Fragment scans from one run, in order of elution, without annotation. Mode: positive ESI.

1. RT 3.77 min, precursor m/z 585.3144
116.9678/0.08
119.0883/0.01
134.9776/0.02
145.0986/0.01
152.9882/0.01
195.0355/1.00
233.1756/0.01
505.3569/0.01
524.9871/0.02
526.3607/0.03
567.4156/0.04
579.7704/0.02
583.5906/0.02
585.3100/0.17

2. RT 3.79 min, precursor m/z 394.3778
59.0633/1.00
146.8710/0.05
148.8882/0.07
149.0226/0.09
150.0264/0.10
151.0270/0.06
152.0320/0.09
232.9840/0.63
293.0053/0.51
335.0513/0.10
359.3375/0.06
377.2386/0.05
377.3279/0.22
394.3810/0.42

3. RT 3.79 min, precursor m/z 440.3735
180.9821/0.08
198.9889/0.06
203.1581/0.04
307.3023/0.04
359.3342/0.04
363.3224/0.29
363.3398/0.06
379.3543/0.38
381.3352/0.06
387.3253/0.14
405.3457/0.05
422.3508/0.13
423.2548/0.06
423.3467/1.00

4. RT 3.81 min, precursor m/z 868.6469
59.0514/0.02
117.0931/0.03
175.1317/0.02
233.1769/0.03
407.2989/0.02
616.4567/0.03
675.2333/0.03
732.5557/0.03
790.5992/0.04
848.6210/0.02
850.5295/0.04
860.1234/0.07
860.6350/0.02
868.6438/1.00

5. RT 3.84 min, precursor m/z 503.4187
59.0664/0.24
165.0903/0.21
195.0383/0.15
203.1072/0.11
289.2145/0.07
314.2878/0.08
425.3473/0.18
427.3536/0.42
443.3556/0.13
445.3678/0.63
468.3657/0.16
486.3517/0.05
486.3893/0.08
503.4125/1.00

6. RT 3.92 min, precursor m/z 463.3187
151.0755/0.03
165.0906/0.03
166.0884/0.06
167.0894/0.02
203.1066/0.04
204.1113/0.03
217.1218/0.02
403.3572/0.02
418.3751/0.02
427.3547/0.02
428.3612/0.11
445.3864/0.60
446.3816/0.02
463.3180/1.00

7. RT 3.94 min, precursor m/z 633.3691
195.0363/0.53
413.2615/0.06
497.1455/0.06
498.1498/0.80
555.1469/0.17
556.1552/0.20
557.1603/0.08
560.1526/0.26
571.1787/0.89
573.1583/0.16
615.1645/0.37
616.1749/1.00
618.1534/0.07
633.3702/0.13

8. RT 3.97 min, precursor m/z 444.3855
59.0672/0.04
151.0751/0.07
165.0890/0.12
166.0849/0.09
177.0888/0.04
180.0974/0.04
203.1086/0.06
205.1251/0.04
231.1378/0.04
385.3091/0.09
403.3596/0.04
409.3443/0.06
427.3550/0.27
444.3853/1.00

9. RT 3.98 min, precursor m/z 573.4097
59.0636/0.20
182.1957/0.08
183.1443/0.03
195.0355/0.08
240.9282/0.01
253.1897/0.03
270.9574/0.03
413.2658/0.10
415.2735/0.13
426.3349/0.04
513.2043/0.02
555.2643/0.03
555.4572/0.03
573.4095/1.00

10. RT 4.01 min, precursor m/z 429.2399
59.0644/0.03
116.9682/0.02
119.0866/0.01
165.0924/0.17
195.0351/0.06
205.1221/0.01
226.8956/0.01
235.0645/0.02
235.1801/0.06
295.1915/0.01
311.0077/0.01
329.0072/0.01
371.0535/0.13
429.2389/1.00

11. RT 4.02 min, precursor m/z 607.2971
116.9685/0.01
195.0379/0.02
217.0178/0.52
301.1443/0.05
413.2654/1.00
501.3616/0.01
607.2982/0.40

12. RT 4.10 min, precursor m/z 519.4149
59.0643/0.62
177.0501/0.05
195.0378/0.05
325.2885/0.03
347.2928/0.03
443.3456/0.01
459.3537/0.03
484.2676/0.02
501.3542/0.11
517.8134/0.01
519.4154/1.00

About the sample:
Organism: Homo sapiens
Study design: Lipidomics of subcutaneous white adipose tissue biopsies from patients carrying different hormone-sensitive lipase (HSL) variants. The design compares wild type, heterozygous and knockout HSL carriers.
Material: white subcutaneous adipose tissue
Method: QTOF positive mode
Project: Metabolomics Workbench ST000662 - GNPS - Lipidomics of hormone-sensitive lipase variants
